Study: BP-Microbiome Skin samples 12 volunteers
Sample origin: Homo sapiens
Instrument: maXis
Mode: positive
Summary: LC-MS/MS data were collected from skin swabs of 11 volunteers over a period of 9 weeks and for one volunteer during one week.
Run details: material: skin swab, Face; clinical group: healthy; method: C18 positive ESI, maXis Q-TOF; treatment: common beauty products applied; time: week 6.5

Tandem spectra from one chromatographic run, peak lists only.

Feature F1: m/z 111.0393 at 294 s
96.0133 100
88.0223 93
97.0360 31

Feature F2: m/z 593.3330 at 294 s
591.3527 100
171.1199 62
399.2735 56
370.2131 53
591.3100 52
209.1151 52
555.3515 49
535.2947 47
177.0845 45
564.1512 44
208.1101 44
398.2096 43
459.2725 43
556.3545 43
230.1684 40
319.1463 40
513.3670 40
557.3396 40
167.0743 40
420.9181 40
143.1006 38
313.0988 38

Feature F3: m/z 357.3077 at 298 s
254.2478 100
117.0702 50
355.2508 48
227.1712 42
104.0737 39
250.2964 39
93.0746 37
177.0897 37
297.1337 36
338.0926 36
123.0820 35
163.0720 34
167.9027 34
263.0284 32
340.1793 32
156.9940 31
241.2279 30
357.3121 30
314.1196 30
347.2073 29
323.0504 28
341.2361 28

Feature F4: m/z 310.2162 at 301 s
153.1250 100
209.1181 93
291.1920 85
239.1484 77
218.8651 71
237.1158 69
227.0365 64
293.2072 64
93.0554 63
244.1888 63
282.2341 62
300.1570 59
235.1594 58
159.0256 57
255.1320 57
310.2140 56
293.1789 53
189.1096 52
198.1966 50
173.1265 48
277.1574 45
275.2016 37

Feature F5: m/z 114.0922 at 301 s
114.0923 100
99.8942 14

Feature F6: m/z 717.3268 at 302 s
717.3326 100
498.0515 31
156.1085 29
93.0727 27
373.1948 26
275.1653 24
173.1124 23
273.1541 23
298.8324 23
429.2340 22
209.1208 22
517.0218 22
697.3541 21
157.1011 21
213.0835 21
309.2099 20
235.1685 20
623.2865 20
167.1051 19
237.1206 19
383.1648 19
699.3873 19

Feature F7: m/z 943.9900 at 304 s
943.9866 100
201.1094 53
805.3737 39
646.4012 35
776.1605 35
178.0699 33
343.2220 33
765.1728 33
392.2065 31
905.3861 31
862.9705 30
341.0929 29
269.0594 28
541.3350 28
787.3547 28
399.1740 28
363.0304 27
425.2523 27
432.2086 27
291.1435 26
301.9584 26
403.2076 26

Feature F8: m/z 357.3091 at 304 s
254.2435 100
159.0742 38
99.0516 32
185.0122 27
357.3125 26
95.0876 24
197.0591 24
297.2468 23
275.1521 23
163.0699 22
341.2379 22
244.0893 22
135.1155 21
178.0566 21
199.9946 19
241.1600 19
309.2064 19
326.2095 19
255.2522 18
305.2098 17
339.2926 17
338.3010 16

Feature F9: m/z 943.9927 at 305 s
943.9891 100
498.9081 28
353.2155 20
312.9968 20
514.9310 20
183.1081 19
460.2613 19
503.1219 19
551.2691 19
888.4602 19
925.4933 18
221.1148 18
339.1572 18
700.7443 18
540.2025 18
339.2451 17
455.1874 16
580.1134 16
687.4467 16
807.4174 16
803.4681 15
836.8395 15

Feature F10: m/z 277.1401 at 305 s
277.1364 100
259.1002 35
133.0645 30
173.0104 30
125.1306 27
182.0391 26
210.2117 26
135.1179 23
124.9861 21
171.1094 20
197.1959 20
235.1655 13
237.9233 10
161.1484 9

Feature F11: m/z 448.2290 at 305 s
133.0638 100
297.1328 87
298.1329 34
279.1226 28
408.7191 19
200.0424 16
241.1477 16
280.1207 15
129.0953 14
413.2596 14
189.1205 14
267.1617 14
297.2126 13
429.2641 13
93.9666 12
201.1461 12
446.1436 12
297.1749 12
307.1056 12
132.9865 12
374.7364 12
337.1028 12

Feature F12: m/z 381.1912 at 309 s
215.1287 100
105.0350 93
149.0592 59
216.1487 33
168.0393 26
291.1911 26
149.0930 26
99.0398 25
282.1340 24
375.1985 24
101.0620 23
109.1080 23
197.1151 22
259.1579 21
323.2150 21
112.0975 21
286.1787 21
121.0374 20
250.9449 20
195.1217 20
250.0859 20
339.1830 19
